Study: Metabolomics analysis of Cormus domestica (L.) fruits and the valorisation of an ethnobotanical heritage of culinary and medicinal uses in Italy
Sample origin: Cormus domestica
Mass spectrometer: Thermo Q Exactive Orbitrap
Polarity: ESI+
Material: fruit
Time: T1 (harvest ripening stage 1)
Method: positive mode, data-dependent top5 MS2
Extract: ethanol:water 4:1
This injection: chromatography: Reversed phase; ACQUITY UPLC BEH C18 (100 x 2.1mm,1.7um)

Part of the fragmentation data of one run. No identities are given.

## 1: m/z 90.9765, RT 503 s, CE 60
59.0494, 63%; 61.0285, 100%; 62.9819, 36%; 65.0387, 59%;
69.0342, 27%

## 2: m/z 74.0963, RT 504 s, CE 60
56.0497, 2%; 74.0965, 100%

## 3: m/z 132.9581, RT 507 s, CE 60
56.9424, 14%; 59.9304, 4%; 68.9822, 20%; 72.9372, 8%;
86.9928, 60%; 90.9477, 8%; 91.0241, 6%; 104.9634, 5%;
105.0034, 100%; 119.0191, 29%; 123.0139, 20%

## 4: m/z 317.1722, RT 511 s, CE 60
55.0545, 27%; 56.9652, 20%; 67.0544, 20%; 69.0698, 16%;
81.0701, 26%; 84.9598, 49%; 90.9767, 61%; 94.8665, 17%;
95.0851, 26%; 105.0697, 19%; 123.0812, 17%; 125.0949, 17%;
147.0498, 30%; 165.0612, 28%; 220.0808, 20%; 265.2460, 27%;
299.1627, 56%; 317.1726, 100%

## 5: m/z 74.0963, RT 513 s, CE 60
56.0497, 1%; 74.0965, 100%

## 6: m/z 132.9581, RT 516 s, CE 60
56.9424, 16%; 59.9303, 3%; 68.9822, 20%; 72.9372, 10%;
86.9928, 60%; 90.9477, 8%; 91.0241, 6%; 104.9635, 5%;
105.0034, 100%; 119.0191, 28%; 123.0139, 19%

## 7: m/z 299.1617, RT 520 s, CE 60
55.0543, 5%; 56.9650, 7%; 67.0542, 5%; 69.0699, 4%;
81.0698, 5%; 84.9599, 6%; 91.0541, 3%; 95.0856, 5%;
98.9757, 8%; 116.9858, 5%; 171.0913, 4%; 187.0376, 3%;
199.0877, 6%; 214.1102, 6%; 239.0442, 4%; 243.0990, 5%;
267.0378, 3%; 299.1595, 100%

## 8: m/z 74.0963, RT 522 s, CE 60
56.0497, 1%; 74.0965, 100%

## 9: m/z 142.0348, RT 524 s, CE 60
55.9346, 10%; 56.9424, 82%; 59.9304, 7%; 64.9273, 24%;
68.9822, 24%; 72.9372, 52%; 82.0137, 9%; 86.9928, 58%;
90.9478, 27%; 100.0244, 53%; 105.0034, 100%; 113.9638, 43%;
114.9644, 7%; 118.0349, 26%; 119.0192, 11%; 123.0140, 21%;
128.0193, 51%; 131.9743, 25%

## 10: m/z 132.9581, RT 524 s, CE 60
56.9424, 13%; 59.9303, 4%; 68.9822, 22%; 72.9371, 9%;
86.9928, 65%; 90.9477, 6%; 91.0241, 6%; 101.0083, 3%;
104.9634, 5%; 105.0034, 100%; 109.0348, 3%; 119.0191, 28%;
123.0139, 20%

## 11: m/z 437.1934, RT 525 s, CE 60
303.1207, 2%; 437.1942, 100%

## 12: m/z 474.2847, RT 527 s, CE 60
60.0810, 100%

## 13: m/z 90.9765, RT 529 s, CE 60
54.0296, 32%; 56.9011, 31%; 59.0492, 41%; 61.0285, 95%;
62.9818, 100%; 65.0386, 59%

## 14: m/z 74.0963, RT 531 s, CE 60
56.0497, 1%; 74.0965, 100%

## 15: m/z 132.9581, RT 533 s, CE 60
56.9424, 14%; 59.9304, 3%; 68.9822, 26%; 72.9372, 9%;
86.9928, 68%; 90.9477, 7%; 91.0240, 6%; 104.9633, 4%;
105.0034, 100%; 119.0191, 31%; 123.0139, 19%

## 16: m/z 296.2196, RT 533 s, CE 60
55.0543, 4%; 56.9650, 3%; 67.0542, 8%; 79.0543, 4%;
81.0702, 3%; 84.9600, 4%; 232.8377, 3%; 296.2198, 100%

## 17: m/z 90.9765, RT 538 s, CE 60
55.9590, 32%; 59.0491, 57%; 61.0283, 100%; 62.9818, 89%;
65.0385, 100%

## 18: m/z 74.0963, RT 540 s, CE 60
56.0497, 1%; 74.0965, 100%

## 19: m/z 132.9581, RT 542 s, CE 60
56.9424, 15%; 59.9304, 3%; 68.9822, 25%; 72.9372, 9%;
86.9928, 72%; 90.9478, 6%; 91.0240, 6%; 101.0085, 3%;
104.9636, 5%; 105.0034, 100%; 119.0190, 27%; 123.0139, 17%

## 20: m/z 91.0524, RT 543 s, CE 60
61.0285, 14%; 65.0386, 27%; 91.0543, 100%

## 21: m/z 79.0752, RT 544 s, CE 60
61.0108, 26%; 61.0285, 22%; 62.3072, 7%; 63.9978, 100%;
66.4002, 8%

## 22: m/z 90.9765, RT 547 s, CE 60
59.0493, 71%; 61.0284, 100%; 62.9819, 81%; 65.0387, 81%;
88.1135, 28%

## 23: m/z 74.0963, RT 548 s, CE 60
56.0496, 1%; 74.0965, 100%

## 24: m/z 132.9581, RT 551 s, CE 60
56.9424, 9%; 59.9303, 3%; 68.9822, 21%; 72.9372, 7%;
86.9928, 66%; 90.9478, 5%; 91.0241, 5%; 101.0084, 3%;
104.9635, 4%; 105.0034, 100%; 119.0191, 29%; 123.0139, 20%

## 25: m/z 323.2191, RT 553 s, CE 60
57.0701, 11%; 65.0390, 11%; 67.0543, 27%; 79.0544, 13%;
81.0700, 18%; 90.9474, 13%; 91.0543, 26%; 95.0491, 12%;
95.0855, 23%; 105.0703, 16%; 136.9541, 18%; 164.9482, 13%;
165.1045, 12%; 165.1644, 15%; 171.8511, 12%; 174.1196, 12%;
276.2946, 14%; 323.2195, 100%

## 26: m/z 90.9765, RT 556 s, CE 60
59.0493, 56%; 61.0285, 73%; 62.9818, 100%; 65.0385, 92%

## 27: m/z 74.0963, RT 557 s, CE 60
56.0496, 1%; 74.0965, 100%

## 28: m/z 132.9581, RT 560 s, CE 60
56.9424, 9%; 68.9822, 23%; 72.9372, 5%; 86.9928, 66%;
90.9477, 5%; 91.0241, 5%; 101.0085, 4%; 104.9634, 4%;
105.0034, 100%; 119.0191, 30%; 123.0140, 18%

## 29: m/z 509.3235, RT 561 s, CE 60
90.9766, 1%; 239.8290, 1%; 372.2321, 1%; 408.6598, 1%;
509.3247, 100%

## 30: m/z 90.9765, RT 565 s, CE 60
53.9289, 29%; 55.9054, 27%; 57.9556, 32%; 59.0493, 51%;
61.0285, 89%; 62.9818, 100%; 65.0387, 49%; 75.0207, 30%

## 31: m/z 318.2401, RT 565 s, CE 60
56.9422, 2%; 58.0653, 2%; 60.0807, 2%; 74.1014, 2%;
91.0545, 6%; 94.9496, 3%; 110.9504, 3%; 209.9349, 3%;
258.9542, 3%; 318.2414, 100%

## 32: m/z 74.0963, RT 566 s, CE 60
56.0496, 1%; 74.0965, 100%

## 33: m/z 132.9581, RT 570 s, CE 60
56.9424, 8%; 59.9304, 4%; 68.9822, 27%; 72.9372, 6%;
86.9928, 71%; 90.9478, 4%; 91.0240, 5%; 101.0085, 4%;
105.0034, 100%; 119.0190, 32%; 123.0139, 18%

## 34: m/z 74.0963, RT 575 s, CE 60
56.0497, 1%; 74.0965, 100%

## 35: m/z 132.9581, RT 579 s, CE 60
56.9424, 8%; 59.9304, 3%; 68.9822, 23%; 72.9372, 5%;
86.9928, 70%; 90.9477, 4%; 91.0241, 5%; 101.0084, 4%;
104.9636, 3%; 105.0034, 100%; 119.0191, 30%; 123.0140, 15%

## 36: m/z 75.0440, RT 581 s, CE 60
75.0441, 100%; 75.0694, 1%; 75.0998, 58%

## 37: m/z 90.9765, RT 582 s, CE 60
59.0492, 98%; 61.0285, 65%; 62.9818, 100%; 65.0386, 55%;
70.9806, 25%

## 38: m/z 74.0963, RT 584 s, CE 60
56.0498, 1%; 74.0965, 100%

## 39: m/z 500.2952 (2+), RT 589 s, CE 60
73.0283, 1%; 83.0105, 1%; 89.0596, 4%; 91.4608, 1%;
111.0419, 1%; 125.0731, 1%; 133.0857, 2%; 155.0682, 1%;
171.0635, 1%; 199.0940, 1%; 419.2231, 1%; 421.2218, 1%;
465.2467, 2%; 500.2961, 100%; 509.2722, 2%; 553.3044, 1%;
977.6066, 11%; 978.6021, 2%

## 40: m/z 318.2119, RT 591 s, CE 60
60.0807, 3%; 91.0544, 3%; 172.1161, 2%; 183.0207, 3%;
318.2126, 100%

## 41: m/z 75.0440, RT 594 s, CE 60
75.0442, 100%; 75.0998, 41%

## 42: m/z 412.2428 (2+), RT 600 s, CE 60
89.0559, 4%; 111.0419, 4%; 155.0680, 3%; 199.0943, 3%;
412.2434, 51%; 801.4981, 100%; 802.5026, 16%

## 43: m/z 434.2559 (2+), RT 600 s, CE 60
89.0597, 3%; 93.9480, 3%; 111.0418, 2%; 121.0648, 4%;
155.0679, 3%; 199.0940, 2%; 434.2565, 100%; 845.5241, 76%;
846.5268, 11%

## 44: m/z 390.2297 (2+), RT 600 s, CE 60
111.0417, 4%; 155.0683, 4%; 199.0942, 4%; 390.2299, 11%;
757.4717, 100%; 758.4753, 12%

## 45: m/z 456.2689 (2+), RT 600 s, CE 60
73.0285, 2%; 89.0598, 3%; 91.0543, 2%; 93.0699, 1%;
95.0493, 2%; 111.0417, 2%; 114.0662, 2%; 121.0652, 3%;
155.0680, 2%; 199.0941, 2%; 243.1210, 2%; 271.1524, 2%;
287.1467, 2%; 456.2697, 100%; 463.2511, 1%; 551.3046, 1%;
889.5504, 38%; 890.5530, 6%

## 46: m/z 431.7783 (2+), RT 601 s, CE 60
89.0598, 24%; 91.0543, 4%; 93.0700, 4%; 121.0648, 10%;
133.0859, 8%; 407.2026, 5%; 451.2295, 6%; 481.2651, 7%;
525.2893, 12%; 569.3172, 10%; 669.4187, 11%; 713.4454, 13%;
733.3990, 100%; 734.4014, 13%; 757.4692, 6%; 801.5001, 7%;
845.5245, 45%; 846.5247, 7%

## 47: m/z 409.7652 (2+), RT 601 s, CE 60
57.0701, 100%; 89.0599, 18%; 111.0418, 6%; 118.0778, 4%;
121.0652, 5%; 127.0371, 4%; 155.0683, 4%; 287.1465, 5%;
407.2046, 4%; 481.2622, 6%; 525.2892, 6%; 625.3898, 6%;
669.4197, 10%; 689.3727, 94%; 690.3772, 11%; 713.4399, 5%;
801.4980, 74%; 802.5007, 13%

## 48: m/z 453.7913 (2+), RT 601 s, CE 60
89.0598, 37%; 91.0545, 8%; 111.0417, 7%; 118.0782, 7%;
121.0648, 17%; 133.0860, 10%; 407.2051, 8%; 451.2315, 10%;
525.2895, 13%; 569.3141, 16%; 613.3427, 11%; 669.4216, 7%;
713.4452, 16%; 757.4733, 15%; 777.4253, 100%; 778.4277, 9%;
845.5260, 16%; 889.5512, 29%

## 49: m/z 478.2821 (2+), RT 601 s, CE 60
83.0103, 1%; 89.0597, 2%; 91.4622, 1%; 95.0489, 1%;
111.0417, 3%; 119.5696, 2%; 121.0648, 1%; 127.0368, 1%;
155.0678, 2%; 199.0947, 2%; 243.1202, 2%; 271.1507, 1%;
287.1475, 1%; 419.2263, 1%; 478.2830, 100%; 507.2802, 1%;
933.5766, 24%; 934.5813, 5%

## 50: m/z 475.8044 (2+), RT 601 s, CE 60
89.0598, 50%; 91.0543, 14%; 121.0648, 23%; 133.0861, 19%;
233.1900, 10%; 407.2057, 12%; 451.2320, 13%; 525.2906, 13%;
569.3149, 18%; 613.3420, 23%; 657.3672, 16%; 713.4456, 15%;
757.4731, 24%; 801.5018, 17%; 821.4512, 100%; 822.4539, 13%;
889.5475, 23%; 933.5757, 26%

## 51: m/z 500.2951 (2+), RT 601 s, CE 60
73.0284, 1%; 89.0597, 1%; 111.0419, 2%; 121.0649, 1%;
125.0728, 2%; 155.0682, 1%; 199.0939, 2%; 243.1210, 1%;
271.1521, 1%; 287.1466, 1%; 331.1728, 1%; 375.1995, 1%;
419.2261, 1%; 463.2526, 1%; 500.2961, 100%; 655.3498, 1%;
977.6025, 15%; 978.6047, 3%

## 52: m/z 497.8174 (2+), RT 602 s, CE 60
89.0598, 66%; 91.0544, 17%; 91.4582, 20%; 121.0652, 31%;
133.0857, 28%; 177.1125, 17%; 233.1900, 15%; 407.2015, 14%;
451.2296, 18%; 569.3167, 18%; 613.3414, 19%; 657.3663, 33%;
701.3929, 15%; 757.4706, 24%; 801.4968, 27%; 845.5256, 23%;
865.4773, 100%; 977.5972, 15%

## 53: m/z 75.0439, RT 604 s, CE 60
74.9879, 1%; 75.0442, 100%; 75.0998, 34%

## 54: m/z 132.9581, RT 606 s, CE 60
56.9424, 6%; 68.9822, 26%; 72.9373, 4%; 86.9928, 69%;
91.0241, 5%; 101.0086, 4%; 105.0034, 100%; 119.0191, 31%;
123.0139, 17%

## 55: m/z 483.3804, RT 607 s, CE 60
186.2030, 1%; 218.0511, 1%; 245.9289, 1%; 337.6540, 1%;
483.3823, 100%

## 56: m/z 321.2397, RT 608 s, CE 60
55.0546, 5%; 56.9424, 5%; 69.0702, 4%; 72.9373, 4%;
81.0699, 5%; 90.9479, 5%; 91.0544, 6%; 118.9436, 4%;
133.0876, 4%; 277.3090, 4%; 279.1884, 7%; 321.2407, 100%

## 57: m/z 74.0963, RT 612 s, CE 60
74.0601, 2%; 74.0682, 1%; 74.0965, 100%

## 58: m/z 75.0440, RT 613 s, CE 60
74.9880, 1%; 75.0442, 100%; 75.0998, 30%

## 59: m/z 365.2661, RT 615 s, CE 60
56.9652, 1%; 67.0543, 1%; 69.0698, 3%; 71.9475, 1%;
82.0533, 1%; 88.0758, 5%; 95.0857, 2%; 107.0854, 1%;
152.9250, 1%; 213.1878, 1%; 248.9159, 2%; 332.8740, 2%;
336.8232, 2%; 365.2666, 100%

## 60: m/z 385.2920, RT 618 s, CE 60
217.1049, 1%; 324.3258, 1%; 385.2932, 100%

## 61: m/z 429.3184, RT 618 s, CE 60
261.1317, 1%; 429.3192, 100%

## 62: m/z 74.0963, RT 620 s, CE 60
56.0578, 1%; 74.0965, 100%

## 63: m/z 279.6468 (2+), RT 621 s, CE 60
56.9650, 83%; 67.0543, 40%; 81.0699, 25%; 86.0965, 78%;
104.1071, 100%; 125.0000, 33%; 129.5244, 42%; 131.0017, 32%;
136.9312, 28%; 138.5297, 92%; 148.5322, 29%; 154.9418, 38%;
157.5376, 96%; 166.5428, 29%; 172.9525, 32%; 184.0735, 64%;
198.9681, 26%; 337.2052, 23%

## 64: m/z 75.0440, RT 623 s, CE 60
74.9879, 1%; 75.0442, 100%; 75.0998, 29%

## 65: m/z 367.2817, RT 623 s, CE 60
56.9648, 1%; 67.0542, 1%; 69.0699, 1%; 81.0698, 2%;
83.0858, 1%; 84.9596, 2%; 90.9763, 1%; 91.0540, 1%;
95.0859, 1%; 121.1003, 1%; 184.0723, 1%; 367.2827, 100%

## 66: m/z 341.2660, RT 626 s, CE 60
57.0699, 1%; 60.0807, 1%; 69.0700, 1%; 90.9767, 2%;
341.2669, 100%

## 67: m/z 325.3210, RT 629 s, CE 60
55.0545, 61%; 57.0701, 42%; 67.0543, 79%; 69.0699, 73%;
79.0542, 34%; 81.0700, 99%; 83.0857, 49%; 84.9597, 36%;
91.0543, 56%; 93.0368, 43%; 93.0700, 30%; 95.0493, 40%;
95.0857, 100%; 109.1016, 52%; 139.9857, 27%; 165.1267, 28%

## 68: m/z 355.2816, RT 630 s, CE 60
67.0541, 1%; 88.8199, 2%; 355.2824, 100%

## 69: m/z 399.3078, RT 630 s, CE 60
99.8265, 1%; 399.3088, 100%

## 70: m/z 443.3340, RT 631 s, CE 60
261.1331, 1%; 443.3351, 100%

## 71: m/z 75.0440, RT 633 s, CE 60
74.9880, 1%; 75.0441, 100%; 75.0998, 26%

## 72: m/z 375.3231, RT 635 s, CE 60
90.9767, 1%; 214.8241, 1%; 256.7593, 1%; 359.3722, 1%;
375.3239, 100%

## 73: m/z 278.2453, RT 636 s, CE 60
50.9890, 37%; 52.0440, 34%; 67.0543, 56%; 79.0546, 42%;
81.0698, 61%; 93.0703, 42%; 95.0855, 100%; 136.0414, 42%;
182.7952, 45%; 220.9143, 65%; 263.7067, 53%; 278.2481, 75%

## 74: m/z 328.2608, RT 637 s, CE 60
56.7401, 4%; 72.7478, 6%; 73.3212, 4%; 77.6230, 4%;
86.2343, 5%; 91.4595, 6%; 112.4872, 6%; 135.4215, 5%;
138.2331, 5%; 165.6352, 6%; 322.3862, 6%; 328.2611, 100%
